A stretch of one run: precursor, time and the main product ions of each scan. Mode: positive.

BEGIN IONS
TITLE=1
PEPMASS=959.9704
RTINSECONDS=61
959.9622 999
864.8869 140
836.5121 94
665.1376 81
837.5254 81
678.5427 79
END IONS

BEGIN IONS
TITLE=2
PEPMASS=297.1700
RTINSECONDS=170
297.1698 999
219.1008 619
183.0649 235
161.0978 223
295.1158 178
235.0953 168
220.1073 164
223.1355 155
173.0992 146
237.1082 131
155.0678 118
162.9759 117
133.1012 114
168.0824 111
239.1312 110
101.0032 86
134.0750 83
107.0868 82
END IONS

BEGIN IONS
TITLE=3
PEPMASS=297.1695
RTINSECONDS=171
297.1706 999
219.0997 151
235.0970 142
161.0956 80
295.1506 56
119.0856 52
206.0897 52
162.9750 47
181.0896 47
133.1021 46
143.0834 44
162.0970 40
157.0514 38
183.0653 37
239.1272 37
156.0711 34
220.0725 33
249.1483 33
END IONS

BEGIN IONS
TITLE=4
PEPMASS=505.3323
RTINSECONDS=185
505.3342 999
366.1601 143
149.0963 141
259.1349 130
147.0429 118
155.0890 108
283.1339 108
503.2570 103
341.1510 97
460.2564 97
183.0728 95
187.0957 90
354.1828 90
245.0636 88
212.0816 86
222.0907 86
473.3174 86
502.3251 86
END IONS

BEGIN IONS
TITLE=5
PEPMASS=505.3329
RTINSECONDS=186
505.3376 999
341.1803 87
247.1552 80
254.1459 78
185.1302 77
229.0150 75
317.1372 75
414.0968 72
446.9152 71
227.1307 70
438.2537 70
155.0023 68
251.1442 68
491.2558 68
181.1205 67
243.1763 67
439.3332 67
450.2743 67
END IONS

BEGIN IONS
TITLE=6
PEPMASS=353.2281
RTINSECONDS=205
353.2308 999
351.2247 253
109.0642 143
333.2192 118
195.1425 110
213.1152 104
117.0708 95
299.1927 95
145.0665 93
153.1354 93
187.0744 93
312.1180 91
147.1158 89
188.1183 89
336.2556 87
179.1261 85
185.0522 85
351.2853 85
END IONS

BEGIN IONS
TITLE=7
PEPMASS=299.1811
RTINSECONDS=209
299.1838 999
219.0955 114
235.1329 112
257.2504 102
297.1705 101
121.1054 97
163.1184 88
218.0880 84
139.0002 83
297.3106 81
163.1489 80
260.1166 80
117.0736 79
147.0794 77
284.2573 76
249.1508 74
276.0936 72
137.0620 70
END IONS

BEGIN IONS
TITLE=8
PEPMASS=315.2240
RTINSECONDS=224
239.1622 999
315.2253 455
313.2108 142
240.1649 95
299.1983 80
300.2000 68
181.0032 51
246.2745 50
137.0994 45
183.1179 43
202.0323 43
101.0045 42
119.0492 42
141.0726 40
189.1268 40
230.1041 40
243.1398 40
281.2500 40
END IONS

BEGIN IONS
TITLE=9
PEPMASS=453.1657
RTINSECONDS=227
239.1631 999
453.1657 613
240.1645 271
254.9214 119
334.0989 117
450.3265 105
128.1110 101
156.8914 101
215.1449 101
120.0872 99
182.0785 99
291.1125 97
333.1648 97
403.1651 93
292.1967 91
199.8322 89
333.2011 89
130.9989 87
END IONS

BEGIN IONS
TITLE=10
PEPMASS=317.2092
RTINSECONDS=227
239.1624 999
315.2245 656
317.2122 199
299.1995 118
173.1340 90
122.1038 89
190.0667 85
131.0058 82
253.1611 82
306.1632 82
101.0005 79
162.9839 77
239.0429 77
57.0706 76
167.0869 76
200.1146 76
240.1718 76
162.1340 74
END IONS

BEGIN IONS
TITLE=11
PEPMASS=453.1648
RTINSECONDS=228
453.1675 999
450.3900 105
285.1475 103
288.0886 102
239.1648 100
374.1091 100
414.2684 100
311.1100 93
214.0489 84
396.1517 84
356.2303 82
419.2367 82
334.1427 81
373.1705 79
391.1848 79
414.3170 79
421.3499 79
183.1165 77
END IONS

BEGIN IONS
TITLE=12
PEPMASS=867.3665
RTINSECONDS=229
453.1680 999
454.1725 297
455.1715 136
437.1919 86
453.0926 69
233.2330 45
421.1335 45
204.7598 43
251.1546 43
449.2505 43
259.7673 42
357.2037 42
417.2426 42
301.0870 41
703.3589 41
386.3705 40
END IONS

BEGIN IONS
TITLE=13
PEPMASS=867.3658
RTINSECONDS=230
453.1684 999
454.1694 410
455.1670 105
437.1944 82
END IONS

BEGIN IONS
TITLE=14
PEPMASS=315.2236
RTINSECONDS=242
315.2247 999
313.2144 119
207.2158 114
107.9684 110
135.1237 110
167.1424 108
281.2523 106
172.9402 102
313.2837 102
101.0545 101
271.1661 99
155.1093 95
239.1615 95
297.2525 91
105.0705 89
195.1367 86
232.9594 86
313.1752 84
END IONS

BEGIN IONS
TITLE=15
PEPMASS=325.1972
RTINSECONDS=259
325.2001 999
127.0372 180
249.1970 124
128.0413 116
323.2227 116
306.2086 104
97.0658 98
129.0905 91
291.0244 87
111.1155 84
322.2789 84
199.1465 78
275.0040 76
305.2126 76
111.0421 74
237.0014 73
279.1977 73
300.9145 69
END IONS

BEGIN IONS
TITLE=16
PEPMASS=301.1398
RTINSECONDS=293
301.1424 999
171.0021 174
132.0875 93
117.0729 84
224.1690 82
215.0542 76
172.1220 72
240.2440 71
269.7130 71
150.9295 68
190.0172 68
288.0747 68
299.1808 68
143.0791 66
217.9941 66
153.1287 64
162.9736 63
171.0273 61
END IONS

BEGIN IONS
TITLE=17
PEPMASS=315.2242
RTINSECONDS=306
315.2268 999
313.2233 221
313.1832 152
275.2013 140
221.1637 117
149.0114 99
299.1971 90
187.1149 88
123.1173 83
248.9325 83
119.0837 81
255.1274 78
226.9511 76
193.1873 74
247.1398 74
225.0843 71
101.9485 69
183.0730 69
END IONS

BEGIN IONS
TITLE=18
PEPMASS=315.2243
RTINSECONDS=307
315.2254 999
313.2102 193
285.2945 117
313.2807 92
150.0601 88
109.1001 85
149.0599 78
241.1543 78
167.1404 76
175.0739 76
294.9542 76
299.0695 72
189.0853 71
253.9113 71
196.9224 65
295.0840 65
232.9254 62
235.1656 58
END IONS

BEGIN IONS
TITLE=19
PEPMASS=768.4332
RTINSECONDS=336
768.4321 999
765.4608 120
750.4172 112
178.0816 104
697.3367 104
743.7381 102
703.6832 100
587.4424 94
121.0341 92
149.1315 90
236.1385 90
270.9732 90
288.9167 88
468.1068 84
599.3963 82
511.3177 80
595.3157 80
158.9602 78
END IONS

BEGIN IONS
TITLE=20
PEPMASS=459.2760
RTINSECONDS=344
249.1489 999
459.2722 856
161.1317 259
189.1290 179
250.1522 160
202.0991 158
251.1483 158
171.1156 148
175.0715 124
147.1188 95
209.1600 93
149.1265 86
416.2177 86
203.1430 83
160.0936 81
393.3633 81
432.2136 81
256.9653 80
END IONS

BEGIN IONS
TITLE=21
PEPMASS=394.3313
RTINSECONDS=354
394.3310 999
104.0053 50
392.3108 47
309.1788 46
337.2047 45
392.7405 45
351.1926 44
362.0526 44
107.9693 42
351.1516 42
349.1706 41
357.8958 40
375.3144 39
135.0020 38
149.0295 37
215.1775 36
277.2129 36
158.9628 35
END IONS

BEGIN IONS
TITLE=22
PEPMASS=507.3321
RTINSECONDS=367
507.3297 999
504.2933 135
273.8960 101
155.0702 99
244.1400 99
403.0720 97
485.2668 97
113.0564 92
339.1878 89
440.1679 86
344.6520 80
387.6808 80
183.1033 79
487.9400 79
499.7113 77
185.9958 75
261.1319 75
281.0323 75
END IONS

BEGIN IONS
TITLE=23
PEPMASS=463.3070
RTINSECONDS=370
463.3024 999
337.1628 99
199.0914 86
461.2798 72
295.0051 55
391.2065 52
186.0876 51
447.0823 51
133.1213 48
220.9684 48
142.0672 47
188.0628 44
156.0735 43
187.0036 42
259.0933 42
378.2090 42
441.7129 41
125.0575 40
END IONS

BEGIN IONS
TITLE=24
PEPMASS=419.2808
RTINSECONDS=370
419.2770 999
293.1358 67
417.2554 53
171.0607 48
323.0279 47
355.1776 47
357.3166 47
417.1507 47
275.0458 45
381.3158 45
273.0528 44
383.2187 44
142.0649 41
155.0689 41
283.1870 41
336.2760 40
255.1749 39
370.9384 39
END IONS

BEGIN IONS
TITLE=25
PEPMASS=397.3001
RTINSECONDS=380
271.1531 999
272.1587 273
165.0915 161
133.0830 146
147.0804 132
166.0939 112
397.3008 112
82.9946 103
122.0700 103
210.1154 98
270.1105 95
227.1251 91
369.3181 91
177.1204 90
269.0647 90
175.0581 86
209.1148 86
121.0652 83
END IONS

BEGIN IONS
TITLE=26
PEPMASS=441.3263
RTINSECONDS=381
315.1824 999
441.3201 538
133.0840 266
165.0893 233
291.2342 172
177.1117 161
316.1857 147
209.1180 123
121.0635 112
271.1611 91
322.1873 82
166.0951 80
288.9149 69
148.1044 65
191.1816 65
248.2165 63
247.2070 62
317.1945 58
END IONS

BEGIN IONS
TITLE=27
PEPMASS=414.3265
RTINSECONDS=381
271.1542 999
397.2936 228
272.1573 170
209.1163 116
166.0926 84
398.2981 79
165.0930 70
149.1330 63
280.1710 59
293.2469 54
414.3216 52
372.1843 51
375.3042 51
142.0574 50
353.2070 49
271.2566 48
273.1598 48
221.1573 47
END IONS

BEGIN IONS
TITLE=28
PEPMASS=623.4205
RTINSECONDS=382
623.4124 999
561.4136 516
562.4110 218
347.2186 177
579.4207 169
580.4266 76
365.2323 72
563.4272 72
337.2433 70
403.2803 54
451.7305 49
482.9138 46
150.0239 44
347.3453 42
481.2448 39
314.2716 39
341.1987 39
620.3551 39
END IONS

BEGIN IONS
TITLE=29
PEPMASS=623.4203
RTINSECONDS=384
623.4117 999
561.4111 555
579.4243 175
562.4172 168
347.2197 138
403.2792 72
563.4186 66
580.4234 59
365.2318 31
348.2221 31
404.2793 28
421.2930 25
319.2206 24
END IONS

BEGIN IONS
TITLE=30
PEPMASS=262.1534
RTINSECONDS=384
262.1503 999
240.1401 505
233.0687 141
249.1424 125
201.0290 117
207.0562 109
148.0610 101
260.1575 99
208.0548 97
241.1417 97
127.0413 95
185.1575 87
260.1190 85
189.0414 79
201.1080 79
100.9908 77
206.1339 77
128.9549 75
END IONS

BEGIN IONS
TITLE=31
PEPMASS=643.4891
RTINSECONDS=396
641.4294 999
623.3120 816
336.1405 644
639.8145 634
405.0620 623
627.4573 559
641.3955 526
640.6855 505
270.3177 473
623.4412 473
158.9626 462
194.1183 451
313.3054 451
244.0804 440
311.1855 440
447.4471 440
536.7899 440
221.2349 419
END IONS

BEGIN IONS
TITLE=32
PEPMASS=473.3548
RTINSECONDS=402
158.9702 999
425.3507 930
324.0907 763
337.1447 763
226.1280 735
376.1449 707
226.9603 666
127.1566 652
405.8074 652
389.2326 638
325.2309 624
377.1880 624
385.1795 610
442.2645 610
357.8485 555
425.2604 555
412.4364 541
253.0560 527
END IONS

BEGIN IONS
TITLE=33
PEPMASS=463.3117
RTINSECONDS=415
356.1270 999
444.9804 720
461.3787 709
111.1167 623
451.9081 623
215.0878 548
191.0919 537
377.2078 526
257.2489 516
445.3793 494
166.0911 484
397.1756 484
176.9786 473
196.1311 473
319.1201 462
443.3825 462
232.1189 440
315.1900 440
END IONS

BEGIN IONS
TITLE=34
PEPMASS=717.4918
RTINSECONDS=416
645.4559 999
559.3907 718
631.4009 636
309.1999 611
715.4661 611
633.4058 512
553.2820 454
173.0796 421
509.3228 421
423.2112 404
446.8836 404
630.0424 404
643.2399 404
544.2084 396
434.2840 380
632.4061 371
210.1481 363
310.2352 363
END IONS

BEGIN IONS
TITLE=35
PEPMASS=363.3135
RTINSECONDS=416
157.1046 999
159.1183 382
315.7022 370
357.1676 357
272.1659 345
361.2445 327
235.1543 314
218.1206 296
224.9891 296
305.1599 296
218.9207 277
329.2663 277
197.1327 271
253.1895 271
307.8704 271
323.2245 271
142.0822 265
158.9641 265
END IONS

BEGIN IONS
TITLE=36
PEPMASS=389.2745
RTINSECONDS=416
309.2034 999
310.2061 242
149.0219 224
311.2090 177
265.1178 91
157.1041 89
267.1467 88
279.1733 86
338.9156 86
275.2638 84
159.1158 81
197.0908 81
273.1746 80
371.1819 78
327.2265 76
133.0853 71
373.3141 70
150.0300 68
END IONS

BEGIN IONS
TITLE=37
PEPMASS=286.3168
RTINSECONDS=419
284.3310 999
111.1169 690
284.3043 548
144.1032 301
167.1468 255
247.0494 231
266.2532 227
161.1329 216
107.0495 189
207.0930 185
183.9986 174
177.1269 166
221.0103 166
188.0807 162
199.1611 162
200.8691 158
209.1053 158
233.8928 158
END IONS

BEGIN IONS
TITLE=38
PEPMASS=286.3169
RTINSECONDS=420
284.3306 999
111.1159 302
243.1859 258
139.1467 242
284.2915 242
267.1563 234
219.0266 205
217.0784 201
166.0139 185
243.1425 181
112.1173 177
199.1729 169
218.9235 169
248.9858 165
132.8856 161
141.9564 161
107.0802 153
115.1100 149
END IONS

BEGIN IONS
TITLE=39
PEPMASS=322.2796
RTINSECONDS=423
208.1794 999
136.0724 921
183.0709 882
177.0127 823
303.2369 803
131.0841 764
209.0906 725
288.2189 705
160.1087 686
END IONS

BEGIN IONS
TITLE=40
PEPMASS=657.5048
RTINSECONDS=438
226.9545 999
335.3387 930
512.7777 913
653.7675 896
654.4204 844
475.3301 826
339.8394 809
127.0378 792
458.2626 792
535.2241 775
145.0650 706
107.9635 689
584.3940 689
265.9610 671
320.2584 671
442.3228 671
480.2800 671
630.3423 671
END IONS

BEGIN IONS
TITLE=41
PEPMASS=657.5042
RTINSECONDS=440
352.2247 999
655.3721 934
450.2133 900
175.9503 868
372.9761 852
152.1087 835
325.0088 786
528.2451 753
313.2710 737
620.1077 737
187.0342 721
455.1838 721
481.4374 721
482.4894 704
593.1967 704
477.2976 688
457.3686 655
599.4116 655
END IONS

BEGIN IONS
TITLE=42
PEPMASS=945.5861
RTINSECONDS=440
918.5615 999
941.9277 958
924.6005 888
917.5732 861
407.1879 805
943.9879 777
201.1117 749
218.9326 721
427.9529 721
601.3619 721
423.1378 694
582.2844 694
304.9342 666
133.9868 638
854.7673 638
721.5045 624
219.0151 610
615.4733 610
END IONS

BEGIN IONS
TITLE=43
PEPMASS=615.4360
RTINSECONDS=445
366.2960 999
264.1078 757
305.1772 757
334.9960 712
342.9977 712
161.1277 697
215.1507 681
531.3316 651
157.0990 636
265.9641 636
557.3849 636
613.3444 636
127.0377 621
250.1427 621
316.1690 621
330.0177 621
201.0635 606
244.0277 606
END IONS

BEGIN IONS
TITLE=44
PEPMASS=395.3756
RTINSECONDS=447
393.2122 999
159.1162 769
145.0996 548
109.1005 485
261.2635 441
143.0873 426
147.1167 416
173.1291 397
367.3365 392
275.2737 362
157.1074 353
150.1345 343
393.2501 343
140.1520 308
190.1658 274
393.2920 274
133.1040 260
137.1354 260
END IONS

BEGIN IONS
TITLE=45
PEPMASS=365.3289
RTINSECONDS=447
157.1015 999
159.1178 515
142.0771 303
139.1491 181
171.1347 178
211.1495 172
129.0892 169
105.0677 165
111.1166 165
173.1351 156
305.9252 156
95.0859 153
194.1213 138
153.1707 135
184.1173 135
363.1473 129
174.1362 126
290.1582 126
END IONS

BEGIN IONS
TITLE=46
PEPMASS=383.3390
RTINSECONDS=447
365.3204 999
381.2960 503
213.1612 374
183.1169 324
157.0991 311
119.0871 295
159.1149 279
211.1524 277
239.1779 243
199.1514 235
145.1001 232
366.3252 229
169.1017 211
253.1936 206
197.1308 200
270.1866 184
370.3174 166
212.0534 156
END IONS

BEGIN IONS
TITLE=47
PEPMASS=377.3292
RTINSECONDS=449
157.0992 999
149.1322 625
142.0798 374
375.2498 350
171.1145 345
253.1944 320
130.0814 276
80.9651 271
159.1167 266
131.8554 251
159.0907 241
303.1818 241
353.9557 241
131.0888 231
375.0232 231
237.1627 227
196.1254 217
360.2543 217
END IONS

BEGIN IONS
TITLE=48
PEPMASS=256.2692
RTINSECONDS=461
195.1403 999
213.1329 874
240.1269 874
135.0717 839
130.1473 821
214.9262 731
251.1038 713
151.1482 696
196.9178 678
END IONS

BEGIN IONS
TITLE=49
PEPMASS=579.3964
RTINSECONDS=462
577.3639 999
464.3432 669
517.3843 542
137.0214 510
253.1103 510
321.1996 478
250.1904 468
345.1502 468
432.1252 468
533.3527 468
535.3902 468
177.1615 457
465.8555 457
559.1303 457
325.1992 446
218.9181 425
513.3508 425
566.7742 425
END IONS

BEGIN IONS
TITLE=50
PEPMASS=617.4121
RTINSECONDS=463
221.1437 999
425.2119 894
483.8720 841
347.1383 824
176.1168 806
303.1510 806
387.9737 806
172.9490 771
171.0335 736
176.0270 736
133.0672 701
323.7761 701
331.2232 701
467.3256 684
536.1966 684
241.0376 666
419.2992 666
588.8047 648
END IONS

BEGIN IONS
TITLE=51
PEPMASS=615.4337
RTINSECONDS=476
613.4644 999
203.0510 923
613.4129 332
470.3587 192
107.9656 161
599.4022 158
612.4008 146
293.2138 143
182.0818 140
468.2292 140
204.0546 137
469.3537 137
189.0235 134
532.4338 134
346.9640 131
333.2143 128
483.3817 125
462.8666 119
END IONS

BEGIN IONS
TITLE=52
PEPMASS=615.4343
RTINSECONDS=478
613.4654 999
203.0512 485
613.3489 392
311.9308 232
204.0575 207
186.1373 202
221.0727 198
362.2973 198
605.4000 194
263.0809 190
353.0733 190
476.8286 190
613.9062 190
230.9291 181
315.1478 181
361.1127 177
395.9118 177
373.3108 173
END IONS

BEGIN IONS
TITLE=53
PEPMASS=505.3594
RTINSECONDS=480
502.3894 999
503.2862 886
503.3750 783
337.1527 721
338.1656 711
335.4085 659
430.2246 649
318.1081 618
155.1079 608
429.7258 587
273.1291 536
109.0274 525
250.0457 515
313.2714 515
359.6811 515
156.0760 505
331.1219 505
351.1429 505
END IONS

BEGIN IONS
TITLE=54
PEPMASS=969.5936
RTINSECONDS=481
107.0537 999
392.8888 961
301.1553 942
487.2925 942
505.0529 886
659.3632 867
294.9407 848
292.2097 829
307.1312 829
374.3613 829
177.1774 811
493.8861 773
719.7586 773
174.0289 754
453.3564 735
511.1891 735
731.2071 716
800.3531 716
END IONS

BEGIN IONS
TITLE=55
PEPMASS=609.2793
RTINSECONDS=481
550.2521 999
559.2217 787
577.2454 557
306.2495 468
460.2299 468
471.0110 468
477.2249 433
284.2975 424
279.2370 415
350.3417 415
487.2486 415
407.3209 407
447.1906 407
476.2256 407
229.1395 398
263.1262 389
277.9616 389
539.2469 389
END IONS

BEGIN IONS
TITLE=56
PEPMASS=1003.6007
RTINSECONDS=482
843.4724 999
857.4872 400
969.5720 318
841.4928 281
844.4803 274
731.3767 272
970.5706 264
842.4866 261
845.4694 217
915.4901 217
659.3603 213
882.4849 169
535.1516 138
287.0825 136
938.3172 134
752.7529 123
202.0840 119
772.4308 119
END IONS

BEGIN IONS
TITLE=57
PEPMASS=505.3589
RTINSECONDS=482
502.3824 999
503.2723 687
369.1206 662
258.1053 638
337.1624 614
245.0334 578
365.6612 578
472.2601 578
351.1766 566
362.2445 566
156.0735 530
253.1612 530
416.6998 530
241.0872 518
366.6626 518
458.2805 518
127.0358 506
372.1624 506
END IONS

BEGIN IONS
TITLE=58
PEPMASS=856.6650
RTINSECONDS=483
226.9507 999
157.9711 720
705.7971 634
853.5018 634
363.9279 559
188.0672 516
824.2405 505
322.2420 494
841.8958 473
625.7554 451
437.2075 441
786.7093 441
781.8442 430
289.0886 419
698.5046 419
424.9290 408
765.7971 408
158.9681 397
END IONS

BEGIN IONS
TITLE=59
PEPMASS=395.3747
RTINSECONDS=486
393.2115 999
159.1137 772
147.1146 545
145.0984 517
173.1309 489
157.1030 432
366.2322 418
109.1143 383
145.1471 383
161.1357 376
315.1658 376
199.1500 368
280.2290 361
119.0872 354
147.1508 347
177.1643 347
283.2417 347
183.1039 340
END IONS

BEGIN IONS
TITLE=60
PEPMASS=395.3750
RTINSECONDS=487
393.2125 999
145.1024 688
159.1172 642
146.1098 466
173.1293 466
247.2429 466
149.1300 404
133.1000 362
109.0987 347
175.1475 347
330.3222 347
331.1835 336
179.1776 311
385.3483 290
129.9931 285
157.0969 285
153.1688 280
353.2829 280
END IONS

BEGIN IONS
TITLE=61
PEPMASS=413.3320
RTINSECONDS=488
411.3631 999
253.1896 721
275.1323 633
397.2990 633
335.1899 620
353.3277 620
321.2533 607
411.2784 607
133.1040 582
190.0976 569
295.1869 569
137.0611 557
147.1145 544
309.3462 544
183.0984 531
371.1610 518
296.2134 506
301.1484 506
END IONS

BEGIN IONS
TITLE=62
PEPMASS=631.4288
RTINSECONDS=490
611.4115 999
629.4329 749
313.2729 741
226.9566 732
204.0605 586
399.2531 560
362.9277 482
467.3476 474
514.2580 465
545.3874 457
223.9522 439
629.2651 439
155.1058 431
568.1447 431
410.3147 413
427.2789 405
314.2828 396
371.1689 387
END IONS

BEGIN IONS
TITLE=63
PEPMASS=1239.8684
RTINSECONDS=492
631.4180 999
632.4228 300
633.4236 116
393.3546 49
END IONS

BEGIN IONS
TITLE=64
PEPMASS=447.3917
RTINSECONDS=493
411.3625 999
393.3512 612
412.3660 419
159.1138 385
429.3730 253
157.1050 186
383.3638 178
413.3630 168
394.3505 166
187.1508 160
367.3319 158
430.3737 140
157.1345 124
170.1113 115
97.1007 111
105.0680 111
299.2738 111
317.2148 111
END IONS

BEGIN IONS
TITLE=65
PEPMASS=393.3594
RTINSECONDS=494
149.0221 999
147.1155 989
145.1019 961
199.1505 932
159.1145 903
157.1034 816
391.2155 749
287.2716 634
151.1510 576
133.0994 538
116.8851 528
173.1378 509
149.1319 500
236.0255 500
161.1320 490
173.8900 490
211.0758 490
220.2099 490
END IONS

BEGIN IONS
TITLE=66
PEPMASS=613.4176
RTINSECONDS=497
412.3700 999
394.3532 829
611.8492 616
205.0739 595
531.2601 542
159.1143 521
270.9829 521
430.3691 521
144.0606 510
162.9419 510
194.2051 510
273.2610 510
167.1858 500
414.3638 500
359.2213 489
453.3655 478
199.0350 468
431.3891 468
END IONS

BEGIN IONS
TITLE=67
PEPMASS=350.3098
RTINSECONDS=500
350.3046 999
308.1857 151
307.2578 101
171.1222 99
230.1892 99
221.9467 97
268.2676 93
328.1814 93
129.0534 90
178.9195 88
189.0184 88
318.6908 88
129.9888 84
348.2112 84
348.2886 82
295.2864 78
272.9124 75
331.2985 75
END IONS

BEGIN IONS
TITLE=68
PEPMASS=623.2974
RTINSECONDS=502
551.2590 999
605.2729 857
531.2387 689
461.1996 566
493.1354 539
550.2498 512
504.2377 504
546.7597 495
495.2854 477
559.2310 460
621.6912 451
200.1709 433
620.2333 424
347.2874 415
380.2526 406
414.3842 406
477.2816 389
500.2133 380
END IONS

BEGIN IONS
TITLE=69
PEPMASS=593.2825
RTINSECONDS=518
593.2758 999
533.2513 136
534.2610 111
525.2888 105
505.2183 84
506.2231 83
460.2234 70
155.0743 67
286.1580 61
433.2378 60
374.2369 59
565.2516 59
310.7148 57
447.2224 56
184.8893 54
527.2346 53
535.2667 53
270.8993 52
END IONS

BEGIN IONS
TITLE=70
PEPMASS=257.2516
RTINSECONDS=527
257.2477 999
173.1545 149
111.1175 141
187.1669 136
103.0751 113
139.1201 99
196.0935 86
157.1215 83
163.1513 79
221.1362 76
153.1276 73
219.1050 67
243.1042 67
160.0950 66
195.1972 66
211.0736 66
145.1199 62
255.1467 60
END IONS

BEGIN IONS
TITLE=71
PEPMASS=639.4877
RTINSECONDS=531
639.4787 999
637.4656 883
593.4383 205
594.4412 98
283.2632 69
195.0831 48
573.1720 48
256.9666 44
503.2372 43
507.4465 43
233.1129 42
525.8547 42
179.0667 41
248.1752 41
505.8609 41
181.1604 40
283.2900 40
593.5012 40
END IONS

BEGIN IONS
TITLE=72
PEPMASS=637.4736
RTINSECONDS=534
637.4645 999
593.4350 126
594.4418 86
565.2480 78
226.9501 63
566.2467 49
569.3169 45
465.2118 37
301.2122 33
634.4390 31
521.2696 28
292.2895 26
312.3053 26
283.2531 25
347.1514 25
389.2626 24
588.7791 23
313.2766 23
END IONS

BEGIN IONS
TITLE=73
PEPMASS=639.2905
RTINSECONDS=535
565.2446 999
566.2452 624
637.4621 578
465.2293 404
504.2462 361
480.2451 276
503.2398 273
479.2449 238
521.2590 225
466.2273 209
624.4053 198
567.2506 190
593.4356 185
522.2650 174
475.9191 169
287.1613 166
491.2167 166
592.0813 161
END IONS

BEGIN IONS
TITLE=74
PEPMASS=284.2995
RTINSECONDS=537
284.2969 999
130.1187 42
97.0991 39
240.2364 38
75.9550 36
102.0914 36
144.1400 35
239.1304 35
260.0797 35
265.2461 35
271.2002 32
109.1003 31
142.1568 29
200.8676 28
154.9626 27
171.1333 27
282.2867 26
END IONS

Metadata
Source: Cyanobacteria
Instrument: maXis
Study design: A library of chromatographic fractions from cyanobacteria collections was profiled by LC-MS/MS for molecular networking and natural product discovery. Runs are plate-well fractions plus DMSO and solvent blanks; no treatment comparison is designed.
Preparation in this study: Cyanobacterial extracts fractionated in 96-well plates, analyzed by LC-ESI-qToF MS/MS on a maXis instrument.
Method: LC-ESI-qToF MS/MS, maXis
Title: Cyanobacteria
